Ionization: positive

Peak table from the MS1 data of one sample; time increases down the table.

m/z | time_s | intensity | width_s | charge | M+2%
552.318 | 388 | 2.3e4 | 3 | 2 | -
373.870 | 388 | 2.0e4 | 4 | 3 | -
550.316 | 388 | 1.7e4 | 3 | 2 | -
282.652 | 388 | 1.5e4 | 4 | 2 | -
526.891 | 388 | 1.3e4 | 3 | - | -
271.650 | 388 | 1.1e4 | 4 | - | -
794.510 | 388 | 8.5e3 | 3 | 2 | -
528.113 | 388 | 8.0e3 | 2 | - | -
457.268 | 388 | 7.7e3 | 2 | 2 | -
288.642 | 388 | 7.6e3 | 4 | 2 | -
368.546 | 388 | 6.8e3 | 4 | - | -
417.236 | 388 | 6.7e3 | 4 | 1 | -
541.567 | 388 | 6.4e3 | 2 | - | -
281.329 | 388 | 5.1e3 | 4 | - | -
583.300 | 388 | 4.9e3 | 3 | - | -
997.588 | 388 | 2.2e4 | 3 | 1 | 19
184.073 | 388 | 2.2e4 | 4 | - | -
438.678 | 388 | 1.9e4 | 3 | - | -
266.284 | 388 | 1.7e4 | 4 | - | -
491.310 | 388 | 1.4e4 | 3 | 2 | -
521.832 | 388 | 1.2e4 | 3 | - | -
770.960 | 388 | 7.8e3 | 3 | 2 | -
518.776 | 388 | 7.0e3 | 3 | - | -
420.285 | 388 | 7.0e3 | 3 | - | -
510.287 | 388 | 6.8e3 | 2 | 2 | -
624.299 | 388 | 6.8e3 | 6 | - | -
759.977 | 388 | 5.7e3 | 3 | 2 | -
578.278 | 388 | 5.6e3 | 5 | - | -
591.329 | 388 | 5.6e3 | 5 | - | -
304.625 | 388 | 4.9e3 | 6 | - | -
549.313 | 388 | 4.8e3 | 3 | 2 | -
288.141 | 388 | 4.7e3 | 5 | - | -
548.810 | 388 | 4.2e3 | 3 | - | -
477.777 | 388 | 4.2e3 | 3 | - | -
482.583 | 389 | 1.0e4 | 3 | - | -
456.218 | 389 | 9.3e3 | 5 | - | -
628.288 | 389 | 6.7e3 | 6 | - | -
508.290 | 389 | 6.5e3 | 3 | - | -
612.319 | 389 | 6.0e3 | 5 | - | -
474.227 | 389 | 5.6e3 | 4 | - | -
476.247 | 389 | 2.7e4 | 4 | 1 | -
780.999 | 389 | 8.7e3 | 3 | 2 | -
512.327 | 389 | 6.2e3 | 1 | - | -
507.283 | 389 | 4.2e3 | 3 | - | -
478.790 | 389 | 5.0e3 | 4 | - | -
783.997 | 389 | 4.9e3 | 2 | 2 | -
566.315 | 390 | 5.9e3 | 5 | 1 | -
480.741 | 390 | 9.1e3 | 2 | - | -
630.314 | 390 | 4.2e3 | 5 | - | -
564.297 | 390 | 1.1e4 | 3 | 1 | -
427.304 | 390 | 6.0e3 | 30 | - | -
443.252 | 390 | 4.6e3 | 3 | - | -
284.295 | 391 | 2.2e4 | 1 | - | -
198.939 | 391 | 1.5e4 | 1 | - | -
332.332 | 391 | 1.3e4 | 2 | - | -
321.209 | 391 | 1.3e4 | 1 | - | -
101.949 | 391 | 9.8e3 | 1 | - | -
151.034 | 391 | 7.0e3 | 10 | - | -
280.094 | 391 | 4.8e3 | 9 | - | -
625.391 | 391 | 6.0e3 | 9 | 1 | -
301.625 | 391 | 5.4e3 | 4 | - | -
548.374 | 391 | 5.3e3 | 4 | - | -
572.372 | 391 | 2.9e4 | 4 | 1 | -
594.352 | 391 | 7.8e3 | 3 | - | -
363.318 | 391 | 4.7e3 | 3 | - | -
305.664 | 392 | 6.4e3 | 4 | - | -
300.992 | 392 | 6.9e3 | 6 | - | -
428.334 | 392 | 6.6e3 | 21 | - | -
599.284 | 392 | 8.1e3 | 3 | 1 | -
125.086 | 392 | 4.1e3 | 4 | - | -
272.666 | 393 | 2.2e4 | 4 | - | -
313.156 | 393 | 1.0e4 | 3 | - | -
406.276 | 393 | 2.0e4 | 4 | 1 | -
399.178 | 393 | 7.9e3 | 4 | 1 | -
383.406 | 393 | 4.5e3 | 3 | - | -
259.153 | 393 | 4.1e3 | 3 | - | -
301.142 | 393 | 5.5e3 | 5 | - | -
342.337 | 393 | 4.9e3 | 3 | 1 | -
331.628 | 393 | 4.4e3 | 2 | - | -
411.094 | 393 | 1.1e4 | 3 | - | -
143.996 | 393 | 9.9e3 | 33 | - | -
283.223 | 394 | 4.3e3 | 2 | - | -
326.379 | 394 | 4.3e3 | 4 | 1 | -
581.306 | 395 | 1.6e4 | 6 | 1 | -
274.656 | 395 | 1.6e4 | 4 | 2 | -
637.265 | 395 | 1.3e4 | 6 | 1 | -
272.933 | 395 | 4.2e3 | 3 | - | -
621.297 | 395 | 1.1e4 | 12 | 1 | -
319.136 | 395 | 8.4e3 | 13 | - | -
563.294 | 395 | 6.2e3 | 7 | - | -
255.942 | 395 | 5.6e3 | 3 | - | -
546.279 | 396 | 1.1e4 | 7 | 1 | -
512.306 | 396 | 5.3e3 | 3 | 2 | -
562.245 | 396 | 1.1e4 | 8 | - | -
358.367 | 396 | 6.6e3 | 3 | 1 | -
255.945 | 396 | 6.2e3 | 8 | - | -
482.232 | 397 | 6.8e3 | 5 | - | -
443.248 | 397 | 5.5e3 | 5 | - | -
502.264 | 397 | 2.7e4 | 4 | 1 | -
292.300 | 397 | 7.9e3 | 5 | 1 | -
464.704 | 397 | 5.2e3 | 3 | - | -
270.605 | 397 | 5.1e3 | 5 | - | -
406.264 | 397 | 5.1e3 | 12 | - | -
508.608 | 398 | 9.0e3 | 3 | - | -
592.328 | 398 | 8.2e3 | 4 | 1 | -
243.647 | 398 | 6.4e3 | 5 | - | -
265.676 | 398 | 5.2e3 | 3 | - | -
315.642 | 398 | 5.2e3 | 4 | 2 | -
441.207 | 398 | 4.4e3 | 4 | - | -
505.316 | 398 | 4.2e3 | 3 | 2 | -
272.662 | 398 | 1.8e4 | 4 | - | -
570.352 | 398 | 1.6e4 | 3 | 1 | -
528.341 | 398 | 1.2e4 | 4 | 1 | -
293.664 | 398 | 1.7e4 | 3 | 2 | -
450.296 | 399 | 5.2e3 | 4 | - | -
468.306 | 399 | 1.0e4 | 3 | - | -
239.966 | 399 | 5.0e3 | 12 | - | -
375.249 | 400 | 1.3e4 | 3 | 1 | -
736.484 | 400 | 7.2e3 | 6 | 1 | -
510.585 | 400 | 7.0e3 | 3 | - | -
594.308 | 401 | 7.3e3 | 3 | 1 | -
283.657 | 401 | 6.1e3 | 4 | - | -
472.366 | 401 | 4.6e3 | 2 | - | -
225.911 | 401 | 6.9e3 | 12 | - | -
415.303 | 401 | 4.8e3 | 3 | - | -
280.157 | 401 | 4.4e3 | 2 | - | -
343.223 | 402 | 7.7e3 | 4 | 1 | -
692.459 | 402 | 7.3e3 | 6 | 1 | -
150.100 | 402 | 5.6e3 | 5 | 2 | -
394.352 | 402 | 1.5e4 | 4 | 1 | -
151.096 | 402 | 1.1e4 | 4 | - | -
345.192 | 402 | 6.7e3 | 4 | 1 | -
467.330 | 402 | 5.4e3 | 5 | - | -
389.219 | 402 | 4.8e3 | 4 | - | -
366.318 | 402 | 4.1e3 | 4 | - | -
273.663 | 403 | 1.5e4 | 6 | - | -
273.667 | 404 | 1.6e4 | 4 | 2 | -
678.476 | 404 | 5.3e3 | 5 | 1 | -
474.295 | 404 | 6.5e3 | 5 | 1 | -
648.428 | 404 | 6.2e3 | 5 | - | -
266.658 | 404 | 4.2e3 | 5 | - | -
634.452 | 404 | 7.1e3 | 5 | 1 | -
494.361 | 405 | 2.3e4 | 4 | 1 | -
272.656 | 405 | 9.3e3 | 3 | 2 | -
225.911 | 405 | 7.9e3 | 2 | - | -
255.942 | 405 | 5.4e3 | 3 | - | -
604.406 | 406 | 5.9e3 | 5 | 1 | -
167.013 | 406 | 8.6e3 | 42 | - | -
225.914 | 406 | 8.3e3 | 2 | - | -
590.426 | 406 | 8.1e3 | 5 | 1 | -
112.978 | 406 | 7.0e3 | 44 | - | -
512.301 | 407 | 5.0e3 | 7 | - | -
546.400 | 407 | 8.2e3 | 5 | 1 | -
184.002 | 407 | 6.8e3 | 28 | - | -
239.966 | 407 | 4.8e3 | 19 | - | -
349.273 | 407 | 1.8e4 | 3 | 1 | -
110.009 | 408 | 1.1e4 | 30 | - | -
490.331 | 408 | 1.1e4 | 4 | 1 | -
255.945 | 408 | 5.8e3 | 22 | - | -
341.270 | 408 | 4.9e3 | 2 | - | -
406.265 | 408 | 4.6e3 | 10 | - | -
502.369 | 408 | 4.9e3 | 6 | - | -
534.388 | 408 | 4.4e3 | 5 | 1 | -
560.386 | 408 | 5.1e3 | 4 | 1 | -
536.370 | 409 | 1.5e4 | 5 | - | -
502.376 | 409 | 4.9e3 | 3 | - | -
463.302 | 409 | 4.4e3 | 7 | - | -
360.363 | 409 | 6.5e3 | 4 | - | -
430.387 | 410 | 9.9e3 | 3 | 1 | -
375.250 | 410 | 5.3e3 | 9 | 1 | -
419.277 | 410 | 5.0e3 | 4 | - | -
128.019 | 410 | 5.7e3 | 43 | - | -
428.373 | 410 | 1.3e4 | 3 | 1 | -
516.353 | 410 | 4.3e3 | 3 | - | -
245.638 | 410 | 4.3e3 | 3 | - | -
115.963 | 411 | 7.6e3 | 64 | - | -
370.268 | 411 | 5.2e3 | 3 | - | -
474.292 | 411 | 4.8e3 | 4 | 1 | -
324.290 | 411 | 4.4e3 | 3 | - | -
346.271 | 411 | 4.3e3 | 3 | - | -
449.276 | 412 | 2.6e4 | 3 | 1 | -
494.359 | 412 | 1.2e4 | 4 | 1 | -
523.235 | 412 | 9.4e3 | 6 | - | -
496.369 | 412 | 6.4e3 | 2 | 1 | -
371.266 | 412 | 4.2e3 | 6 | 2 | -
507.272 | 412 | 1.0e4 | 4 | - | -
482.324 | 412 | 1.5e4 | 4 | 1 | -
313.273 | 412 | 1.4e4 | 7 | - | -
341.302 | 412 | 1.1e4 | 4 | - | -
507.265 | 412 | 1.0e4 | 4 | - | -
234.040 | 412 | 4.4e3 | 14 | - | -
158.027 | 413 | 2.2e4 | 98 | - | -
454.388 | 413 | 7.3e3 | 3 | 1 | -
281.662 | 414 | 2.7e4 | 4 | 2 | -
608.323 | 414 | 7.8e3 | 3 | 1 | -
547.355 | 414 | 7.6e3 | 4 | - | -
490.328 | 414 | 5.1e3 | 7 | 1 | -
524.606 | 414 | 4.6e3 | 3 | - | -
472.359 | 414 | 4.4e3 | 3 | - | -
489.357 | 415 | 5.0e3 | 3 | - | -
